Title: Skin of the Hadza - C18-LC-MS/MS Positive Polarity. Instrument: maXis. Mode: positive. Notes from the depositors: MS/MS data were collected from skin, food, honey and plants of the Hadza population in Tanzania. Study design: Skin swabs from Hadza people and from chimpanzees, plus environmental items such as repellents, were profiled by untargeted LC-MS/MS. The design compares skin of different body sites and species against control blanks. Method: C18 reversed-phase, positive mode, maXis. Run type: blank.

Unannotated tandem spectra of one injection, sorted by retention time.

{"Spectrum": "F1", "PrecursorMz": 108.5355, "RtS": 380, "ms2": [[97.028, 999], [95.008, 869], [106.033, 869], [98.020, 652], [97.087, 72]]}

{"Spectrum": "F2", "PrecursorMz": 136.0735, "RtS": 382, "ms2": [[136.074, 999], [112.730, 203], [133.061, 154], [128.343, 14]]}

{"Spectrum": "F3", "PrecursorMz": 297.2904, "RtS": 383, "ms2": [[297.289, 999], [277.226, 672], [104.079, 645], [255.239, 601], [106.862, 548], [236.907, 548], [239.125, 504], [295.281, 495], [237.934, 486], [109.027, 477]]}

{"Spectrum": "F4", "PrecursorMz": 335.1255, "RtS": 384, "ms2": [[335.126, 999], [274.146, 218], [133.073, 199], [219.176, 195], [294.328, 184], [167.080, 176], [240.017, 165], [161.000, 161], [183.076, 154], [263.258, 154]]}

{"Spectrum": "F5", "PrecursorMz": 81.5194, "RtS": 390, "ms2": [[79.018, 999]]}

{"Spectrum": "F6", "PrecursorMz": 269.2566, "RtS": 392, "ms2": [[269.258, 999], [236.163, 928], [237.010, 816], [228.232, 774], [115.966, 703], [172.095, 689], [186.120, 689], [167.039, 619], [106.070, 605], [253.146, 591]]}

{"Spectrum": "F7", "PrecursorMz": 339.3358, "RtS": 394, "ms2": [[339.335, 999], [111.112, 266], [214.022, 257], [175.110, 232], [139.990, 215], [337.279, 211], [249.092, 198], [276.947, 194], [266.110, 181], [153.160, 173]]}

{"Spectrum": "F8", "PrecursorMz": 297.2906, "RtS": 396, "ms2": [[297.291, 999], [279.233, 376], [101.035, 364], [225.075, 359], [295.271, 341], [194.103, 317], [197.167, 311], [237.250, 311], [291.077, 311], [281.096, 306]]}

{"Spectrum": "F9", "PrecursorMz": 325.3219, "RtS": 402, "ms2": [[323.259, 999], [283.200, 497], [239.162, 442], [126.138, 381], [325.321, 375], [223.129, 363], [227.129, 357], [308.119, 357], [307.212, 351], [99.080, 339]]}

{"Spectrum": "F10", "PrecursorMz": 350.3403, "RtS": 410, "ms2": [[350.339, 999], [304.262, 377], [169.036, 318], [239.958, 288], [151.093, 258], [91.052, 254], [199.134, 245], [308.164, 229], [303.308, 220], [333.315, 216]]}

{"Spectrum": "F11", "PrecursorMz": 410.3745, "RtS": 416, "ms2": [[410.372, 999], [115.092, 302], [376.327, 278], [206.048, 273], [212.200, 273], [167.044, 258], [310.192, 253], [211.009, 249], [112.954, 244], [196.208, 219]]}

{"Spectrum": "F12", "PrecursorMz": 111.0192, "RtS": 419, "ms2": [[81.883, 999], [106.021, 972], [97.031, 862], [111.021, 862], [99.011, 835], [88.023, 821], [109.025, 712]]}

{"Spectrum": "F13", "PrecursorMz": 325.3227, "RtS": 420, "ms2": [[325.322, 999], [139.084, 526], [214.131, 506], [269.208, 358], [109.100, 351], [239.214, 344], [255.240, 331], [236.972, 324], [111.117, 310], [308.210, 304]]}

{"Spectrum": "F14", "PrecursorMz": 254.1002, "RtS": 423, "ms2": [[254.098, 999], [181.134, 285], [239.148, 265], [212.122, 230], [209.098, 226], [145.072, 207], [82.943, 199], [185.151, 191], [153.123, 183], [97.101, 180]]}

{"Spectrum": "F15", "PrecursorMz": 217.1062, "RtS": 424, "ms2": [[217.107, 999], [158.075, 213], [146.073, 204], [177.098, 178], [151.978, 169], [142.060, 126], [144.996, 126], [157.067, 39], [130.942, 22]]}

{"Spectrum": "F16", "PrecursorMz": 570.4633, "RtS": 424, "ms2": [[372.237, 999], [496.299, 700], [570.469, 700], [343.021, 556], [441.417, 536], [288.918, 525], [338.862, 525], [371.235, 494], [249.210, 484], [396.201, 463]]}

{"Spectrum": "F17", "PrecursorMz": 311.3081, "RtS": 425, "ms2": [[184.212, 999], [267.194, 948], [309.288, 812], [266.280, 762], [139.047, 728], [174.941, 694], [152.042, 677], [251.091, 643], [268.206, 508], [289.892, 474]]}

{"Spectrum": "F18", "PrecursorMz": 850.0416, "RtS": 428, "ms2": [[807.999, 999], [655.982, 507], [165.010, 461], [563.956, 430], [609.750, 430], [752.723, 430], [850.041, 423], [245.015, 415], [219.037, 407], [294.898, 407]]}

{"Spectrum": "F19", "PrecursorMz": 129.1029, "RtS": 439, "ms2": [[129.101, 999], [117.974, 409], [87.060, 278], [102.067, 236]]}

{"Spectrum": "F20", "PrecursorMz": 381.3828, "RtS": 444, "ms2": [[381.386, 999], [362.341, 301], [363.361, 238], [172.105, 182], [136.071, 175], [365.281, 169], [219.169, 166], [277.285, 163], [354.869, 160], [248.243, 157]]}

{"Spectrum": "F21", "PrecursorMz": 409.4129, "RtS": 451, "ms2": [[409.416, 999], [313.290, 257], [121.097, 200], [221.180, 193], [209.200, 186], [363.327, 186], [297.301, 180], [220.208, 176], [331.295, 176], [391.338, 173]]}

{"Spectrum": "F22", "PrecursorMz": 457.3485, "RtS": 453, "ms2": [[457.349, 999], [455.190, 232], [229.113, 172], [455.332, 126], [326.806, 116], [155.048, 111], [398.321, 106], [108.005, 97], [216.926, 97], [389.172, 92]]}

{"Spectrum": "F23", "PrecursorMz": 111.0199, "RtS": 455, "ms2": [[88.001, 999], [100.010, 641], [97.009, 621], [97.029, 578], [98.008, 515], [98.959, 494], [101.081, 263]]}

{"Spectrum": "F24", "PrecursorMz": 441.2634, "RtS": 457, "ms2": [[441.264, 999], [97.103, 470], [329.235, 464], [129.101, 375], [438.758, 375], [226.944, 351], [298.989, 339], [144.922, 333], [341.247, 303], [398.192, 303]]}

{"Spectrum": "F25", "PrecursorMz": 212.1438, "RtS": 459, "ms2": [[212.142, 999], [169.089, 437], [137.128, 421], [170.095, 406], [130.081, 390], [168.077, 367], [173.989, 297], [152.120, 265], [170.138, 187], [170.168, 133]]}

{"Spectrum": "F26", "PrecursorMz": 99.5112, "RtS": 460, "ms2": [[97.009, 999], [88.025, 621], [87.889, 126], [76.925, 76]]}

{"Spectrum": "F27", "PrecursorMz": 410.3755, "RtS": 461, "ms2": [[410.375, 999], [366.104, 763], [377.327, 618], [155.077, 572], [248.199, 518], [321.300, 509], [196.047, 490], [331.302, 481], [178.176, 463], [205.156, 463]]}

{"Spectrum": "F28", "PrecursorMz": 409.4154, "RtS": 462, "ms2": [[409.416, 999], [368.813, 490], [235.041, 411], [81.019, 392], [325.113, 372], [265.249, 366], [407.405, 353], [338.344, 327], [364.397, 327], [152.051, 320]]}

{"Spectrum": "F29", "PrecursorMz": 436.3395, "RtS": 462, "ms2": [[436.342, 999], [407.334, 487], [360.331, 456], [406.328, 422], [331.153, 284], [136.073, 271], [155.072, 271], [390.344, 263], [323.105, 250], [403.841, 250]]}

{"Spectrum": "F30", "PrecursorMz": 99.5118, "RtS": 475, "ms2": [[99.512, 999], [98.985, 235]]}
